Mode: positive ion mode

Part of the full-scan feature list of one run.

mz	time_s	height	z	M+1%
186.981	769	2.6e1	-	-
140.998	770	5.6e1	-	-
112.020	772	5.8e1	-	-
141.001	778	3.5e1	-	-
243.891	782	3.5e1	-	-
101.969	787	3.6e1	-	-
140.992	790	5.6e1	-	-
143.964	791	1.2e2	-	-
182.968	792	4.2e1	-	-
113.966	794	3.2e1	-	-
111.021	795	1.6e2	-	-
112.019	795	5.8e1	-	-
139.992	796	2.9e1	-	-
111.523	796	2.3e1	-	-
142.995	797	2.4e1	-	-
112.018	802	6.3e1	-	-
111.523	802	2.4e1	-	-
133.979	803	3.7e1	-	-
141.963	803	2.2e1	-	-
746.584	808	3.2e1	1	31
186.984	808	2.4e1	-	-
141.968	809	2.1e1	-	-
145.959	810	5.6e1	-	-
702.551	811	2.9e1	-	-
140.998	813	5.0e1	-	-
182.965	813	4.3e1	-	-
101.510	813	4.2e1	-	-
243.892	814	3.9e1	-	-
282.288	814	2.0e1	-	-
184.991	816	5.1e1	-	-
101.012	816	3.5e1	-	-
117.964	817	5.0e1	-	-
790.613	822	3.4e1	-	-
142.992	823	2.2e1	-	-
746.583	825	7.0e1	-	-
703.563	827	3.0e1	-	-
145.960	832	4.4e1	-	-
614.501	836	7.7e1	-	-
140.998	836	4.8e1	-	-
570.474	837	7.2e1	-	-
101.971	840	2.9e1	-	-
445.131	841	1.9e2	1	48
463.143	841	6.8e1	-	-
297.092	841	6.1e1	-	-
526.444	841	5.2e1	1	44
496.187	841	2.6e1	-	-
445.134	842	1.5e2	-	-
494.188	842	8.4e1	-	-
371.110	842	7.5e1	1	32
747.578	842	2.1e1	-	-
571.482	843	2.4e1	-	-
702.556	844	7.2e1	-	-
482.413	844	3.3e1	-	-
482.422	845	3.9e1	-	-
658.533	847	6.7e1	-	-
659.527	847	3.1e1	-	-
186.989	848	2.0e1	-	-
182.967	849	4.5e1	-	-
139.992	850	3.2e1	-	-
615.506	851	2.4e1	-	-
570.475	853	5.9e1	-	-
427.389	854	3.0e1	-	-
526.451	856	5.4e1	-	-
182.970	856	4.4e1	-	-
746.584	857	2.4e1	1	68
482.415	858	3.3e1	-	-
133.980	858	2.1e1	-	-
139.988	859	2.3e1	-	-
111.021	860	1.1e2	-	-
112.019	860	4.4e1	-	-
243.890	860	4.4e1	-	-
140.997	869	3.4e1	-	-
256.268	874	6.9e1	-	-
614.499	876	2.7e1	-	-
112.019	877	4.5e1	-	-
270.285	887	8.7e1	-	-
117.965	891	3.0e1	-	-
282.287	891	3.0e1	-	-
145.959	893	3.0e1	-	-
526.446	895	2.2e1	-	-
658.523	895	2.2e1	-	-
245.887	899	2.8e1	-	-
112.019	901	3.4e1	-	-
149.936	902	2.1e1	-	-
338.350	909	2.5e1	-	-
139.993	910	3.1e1	-	-
111.523	910	2.4e1	-	-
101.012	911	3.5e1	-	-
614.492	911	2.4e1	-	-
138.983	912	6.2e1	-	-
133.980	912	3.7e1	-	-
186.985	912	2.1e1	-	-
111.021	914	1.9e2	-	-
112.019	914	7.4e1	-	-
702.550	915	2.2e1	-	-
115.968	916	1.2e2	-	-
117.964	916	5.7e1	-	-
145.961	916	3.0e1	-	-
702.564	916	2.1e1	-	-
371.112	917	1.2e2	1	32
